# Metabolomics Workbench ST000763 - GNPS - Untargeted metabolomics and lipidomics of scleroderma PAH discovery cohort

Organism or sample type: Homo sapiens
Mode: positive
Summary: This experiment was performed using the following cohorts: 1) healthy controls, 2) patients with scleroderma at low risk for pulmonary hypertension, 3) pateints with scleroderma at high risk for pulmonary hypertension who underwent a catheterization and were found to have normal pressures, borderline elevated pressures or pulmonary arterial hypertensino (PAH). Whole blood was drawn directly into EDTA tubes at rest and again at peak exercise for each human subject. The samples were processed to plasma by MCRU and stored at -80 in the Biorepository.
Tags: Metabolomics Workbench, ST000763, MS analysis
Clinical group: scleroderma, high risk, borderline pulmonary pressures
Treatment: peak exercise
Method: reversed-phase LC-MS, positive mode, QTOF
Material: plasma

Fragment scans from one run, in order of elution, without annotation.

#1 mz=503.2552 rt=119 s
503.252 999
501.655 25
447.197 562
435.161 23
369.184 59
313.120 419
283.111 53
257.060 68
227.049 52
175.016 39
171.115 65
119.085 27
83.052 23

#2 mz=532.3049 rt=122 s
473.263 522
412.186 133
411.183 50
398.206 149
397.201 76
327.293 33
308.123 62
307.120 59
264.130 73
263.128 69
243.099 38
236.149 44
235.148 38
134.069 83
133.064 190
120.089 365
119.086 999
104.107 43

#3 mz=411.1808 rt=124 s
411.180 999
327.083 240
310.195 45
157.100 63
133.065 708
103.053 51

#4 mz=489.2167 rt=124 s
489.213 681
433.154 756
377.091 999
321.028 452
175.017 51
147.020 154

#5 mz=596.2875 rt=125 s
596.281 999
578.498 133
560.467 114
555.176 62
542.456 17
536.297 22
536.264 22
536.189 17
533.223 17
509.397 16
499.091 32
499.051 40
462.119 16
436.348 10
259.166 12
184.076 15
88.113 332

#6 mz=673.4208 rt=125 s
656.508 30
490.363 48
460.289 180
459.288 83
459.265 41
185.188 40
143.154 999
143.118 204
133.087 44

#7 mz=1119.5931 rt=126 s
1119.591 128
631.379 127
630.379 46
589.327 999

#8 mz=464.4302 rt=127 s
464.428 999
447.352 187
447.325 88
446.305 476
429.336 238
421.271 34
411.321 129
401.346 122
390.266 33
310.309 601
292.300 894
223.167 49
173.018 44
171.137 833
163.146 28
88.114 800
81.069 30
57.073 29

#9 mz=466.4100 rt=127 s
466.409 999
449.358 363
431.355 321
431.336 56
421.360 29
413.342 281
406.222 52
403.359 188
395.331 61
389.340 47
385.335 32
346.218 26
315.265 25
294.305 28
279.234 69
277.217 35
239.165 33
239.149 92
225.183 47
207.177 25
189.162 37
133.092 38

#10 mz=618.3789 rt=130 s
618.376 999
531.275 22
88.113 340

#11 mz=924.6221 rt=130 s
554.264 30
546.352 79
531.272 63
394.352 999
377.326 679
195.122 333

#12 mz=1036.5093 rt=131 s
1036.511 438
548.301 377
546.355 33
532.280 33
531.272 999
411.176 33
397.196 87
307.120 37
119.086 49

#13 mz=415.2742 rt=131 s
355.252 53
355.217 137
295.195 999
119.086 34

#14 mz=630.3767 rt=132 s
630.380 999
571.305 6
531.276 192
417.262 13
416.259 15
411.182 14
397.202 36
307.120 7
263.128 24
133.065 14
119.086 50
100.114 59

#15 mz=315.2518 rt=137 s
315.248 999
298.284 238
298.270 198
298.180 159
254.948 110
241.185 107
232.146 105
214.151 202
185.127 125
150.025 28
149.058 84
148.122 154
147.115 139
139.111 81
133.063 132
127.082 104
120.090 126
119.088 238
105.068 94
88.114 179
69.074 76
59.064 141

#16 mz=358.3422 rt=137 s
341.248 43
341.094 999
313.145 60
298.185 34
256.964 61
251.046 49
59.064 210

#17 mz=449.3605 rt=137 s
431.308 276
366.242 509
366.200 254
346.315 247
345.259 494
273.184 659
81.069 120
59.064 999

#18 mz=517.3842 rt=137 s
517.383 999
500.333 13
461.183 374
458.272 41
405.124 149
349.064 21
349.056 22
303.230 12
301.224 45
293.229 13
281.129 13
279.111 34
271.205 30
241.197 15
241.068 15
239.163 59
237.144 102
223.052 20

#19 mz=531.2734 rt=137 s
531.273 999
472.309 38
428.293 14
411.180 51
397.203 73
307.120 41
279.126 24
263.129 56
235.150 25
133.064 80
119.086 416

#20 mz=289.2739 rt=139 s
272.229 343
206.161 447
203.156 444
189.126 999
168.991 270
149.095 380
107.073 322
89.061 98
69.073 173
59.068 319

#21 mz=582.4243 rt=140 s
582.424 124
524.371 999
506.359 65
184.073 103

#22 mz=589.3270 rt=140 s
589.326 999
587.554 11
547.360 7
531.271 23
59.063 121

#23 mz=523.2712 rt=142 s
523.271 999
506.367 60
506.329 16
505.423 146
505.340 43
492.801 34
487.422 49
463.230 17
463.216 57
459.203 18
449.288 15
403.211 461
331.147 18
235.144 28
220.128 20
185.076 18
184.074 40
59.063 116

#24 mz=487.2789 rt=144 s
487.279 999
367.286 24
353.129 20
341.308 75
307.236 67
306.238 8
219.056 35
146.983 39

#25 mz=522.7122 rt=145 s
504.397 999
501.304 266
492.298 329
486.402 196
469.406 257
468.409 128
459.201 381
390.374 117
184.075 733
143.143 35
88.113 952

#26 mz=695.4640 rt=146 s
695.461 999
677.454 36
661.205 26
659.441 29
657.436 28
637.430 19
635.456 483
635.391 56
635.261 31
634.438 23
633.401 19
610.320 20
580.535 280
554.846 29
554.333 210
512.388 20
413.264 26
413.242 17
321.204 19
184.078 20
104.105 22
59.063 192

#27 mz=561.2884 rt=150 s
543.451 289
479.188 542
441.177 130
397.170 370
321.243 999
59.063 894

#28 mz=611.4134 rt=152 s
611.416 999
609.459 21
594.486 73
594.460 45
576.519 7
576.475 66
576.457 38
558.444 30
553.259 101
524.372 79
522.462 26
439.388 6
280.248 29
279.242 24
279.223 22
219.170 13
184.084 16
163.108 5

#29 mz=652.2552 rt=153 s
637.308 478
635.317 199
635.285 999
635.254 40
592.475 173
579.241 190
185.075 124
184.084 128
184.074 86
125.002 53

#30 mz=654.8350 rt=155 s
638.310 819
637.305 999
582.246 263
581.242 534
526.184 63
525.180 160
469.118 35
393.086 52
337.024 53

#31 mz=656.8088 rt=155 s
656.810 261
654.332 144
648.296 37
640.316 230
639.313 918
638.308 74
637.305 999
584.253 60
583.248 370
582.243 95
581.242 375
527.190 80
525.178 83
337.023 31

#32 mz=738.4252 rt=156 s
738.424 999
659.286 10
637.306 130
581.243 38
102.129 289
102.092 11
101.109 25

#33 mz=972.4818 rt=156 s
972.481 204
655.335 34
654.333 309
638.311 106
637.305 999
581.242 173

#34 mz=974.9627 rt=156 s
974.956 605
966.441 44
660.292 71
659.288 693
655.327 36
654.328 190
639.312 67
638.305 163
637.305 999
581.241 180

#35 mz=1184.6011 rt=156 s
1184.598 406
654.332 33
637.304 82
548.301 105
531.274 999
411.179 34
397.202 55

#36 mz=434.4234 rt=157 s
434.422 807
417.323 158
417.226 285
417.202 69
416.309 35
399.335 90
398.361 34
375.199 33
361.182 86
351.205 205
333.222 41
211.071 96
119.087 60
88.114 999

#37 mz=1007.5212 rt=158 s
1007.511 194
947.509 235
737.271 41
725.417 52
724.410 734
696.365 55
682.358 39
659.283 56
655.336 45
654.329 214
638.297 68
637.300 999
581.242 122
371.307 44
370.299 142
369.296 146
88.114 31

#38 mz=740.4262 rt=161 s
740.429 999
699.201 15
680.436 27
680.411 121
680.241 29
678.408 22
659.294 14
655.428 81
655.396 14
636.418 49
582.253 20
554.258 112
553.267 72
531.284 58
309.287 21
263.130 14
210.171 24
210.157 22
184.068 26
103.132 71
103.084 30
102.128 97

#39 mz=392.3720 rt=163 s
392.374 902
357.305 40
309.164 43
280.163 87
279.158 48
271.940 51
168.037 73
167.033 131
151.096 70
150.026 515
149.023 999
71.087 34

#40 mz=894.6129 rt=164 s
554.260 75
553.271 39
553.250 88
531.275 215
364.342 999
347.316 500
151.096 385

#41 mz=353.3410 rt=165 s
353.340 999
336.331 61
335.325 91
311.208 175
280.090 277
270.137 109
268.190 271
268.160 108
252.128 315
226.154 99
210.089 192
182.100 468
165.068 127
157.101 124
127.086 56
122.077 110
114.051 106
109.100 138
107.092 137
84.080 182
70.066 111
69.073 344

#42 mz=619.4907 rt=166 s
619.490 999
532.274 9
339.251 100
89.116 19
88.113 102

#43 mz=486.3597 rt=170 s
486.366 999
451.343 63
433.362 124
204.090 85
100.119 119
88.113 872

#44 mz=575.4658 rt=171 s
575.465 999
558.321 38
557.453 254
539.438 79
521.425 28
515.345 27
501.204 59
447.348 128
443.339 59
433.327 46
433.154 899
403.365 73
389.346 32
387.360 32
377.095 232
335.175 87
321.030 68
291.223 34
279.113 34
205.160 35
143.149 36
133.103 28

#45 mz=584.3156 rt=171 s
584.313 893
539.255 999
483.191 149
253.123 73
231.076 75
175.015 66
159.081 199

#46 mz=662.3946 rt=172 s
662.395 999
645.382 6
617.172 19
602.389 27
602.223 42
601.223 21
542.125 11
520.252 21
433.148 10
184.085 8
184.070 12
132.136 10
132.110 13
88.113 139

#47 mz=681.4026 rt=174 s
664.464 86
637.299 51
621.378 150
621.291 150
619.187 50
184.073 90
143.154 999

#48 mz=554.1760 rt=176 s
554.176 205
537.150 100
519.138 56
445.127 39
420.187 197
419.179 78
371.101 999
355.070 753
341.018 37
297.080 62
281.050 246
267.000 197
223.063 249
207.031 137

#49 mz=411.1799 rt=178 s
411.182 999
288.873 126
244.976 58
207.107 107
133.066 785
102.127 37

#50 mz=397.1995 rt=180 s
397.195 999
263.126 244
256.976 90
173.095 25
133.062 65
119.086 312
117.069 41

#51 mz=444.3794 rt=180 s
444.380 999
427.310 255
409.383 95
399.250 94
384.256 92
381.372 322
363.280 90
324.243 28
324.228 142
315.177 112
299.162 163
297.243 27
279.966 53
102.125 143
101.062 63
88.114 143
59.063 557

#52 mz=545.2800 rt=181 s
545.280 340
435.167 999
379.110 127
229.002 389
183.041 154
165.027 57

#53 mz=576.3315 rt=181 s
576.333 482
531.272 999
411.183 57
397.199 88
307.120 42
263.126 92
133.066 55
119.086 301

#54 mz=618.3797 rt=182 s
618.375 999
573.327 65
531.278 47
411.181 14
397.205 19
338.230 20
337.242 25
161.131 18
88.113 431
88.076 15

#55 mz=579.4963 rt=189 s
579.491 999
561.510 50
561.486 654
561.394 86
543.482 107
543.459 25
526.476 42
525.456 83
519.412 25
519.315 25
519.284 83
429.375 60
407.358 22
375.361 21
293.244 25
275.209 24
235.111 50
223.169 22
184.073 60
59.067 34

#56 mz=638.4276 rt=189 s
638.426 999
621.354 7
621.305 179
603.474 7
593.347 52
582.289 10
582.260 18
582.233 21
581.240 7
526.159 9
518.350 6
475.255 6
363.185 8
354.019 8
59.063 147

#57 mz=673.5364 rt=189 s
673.534 622
613.500 32
389.265 57
367.280 175
329.243 999

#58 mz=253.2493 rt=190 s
253.249 107
236.171 999
211.168 294
211.148 392
211.134 196
165.120 260
127.083 76
126.062 227
123.115 150
110.034 283
108.053 140
95.084 197
85.042 187
59.057 52
57.072 196

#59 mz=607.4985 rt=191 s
607.495 999
547.252 40
431.388 62
341.233 32
323.226 886

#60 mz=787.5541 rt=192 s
787.560 999
727.567 46
727.540 181
727.512 68
727.446 67
667.518 154
667.450 30
653.522 37
503.200 43
443.348 72
443.259 954
443.184 50
401.263 33
383.247 65
309.210 97
184.076 36

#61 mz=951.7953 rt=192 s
951.786 210
891.762 58
667.518 999
607.489 112
323.228 55
309.210 42

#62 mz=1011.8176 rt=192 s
1011.805 999
951.712 31
951.685 52
951.604 43
727.547 44
727.520 76
727.445 32
667.516 907
653.513 42
635.486 38
401.255 32
309.207 30

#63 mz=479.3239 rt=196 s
479.325 884
89.116 218
88.113 999
59.063 261
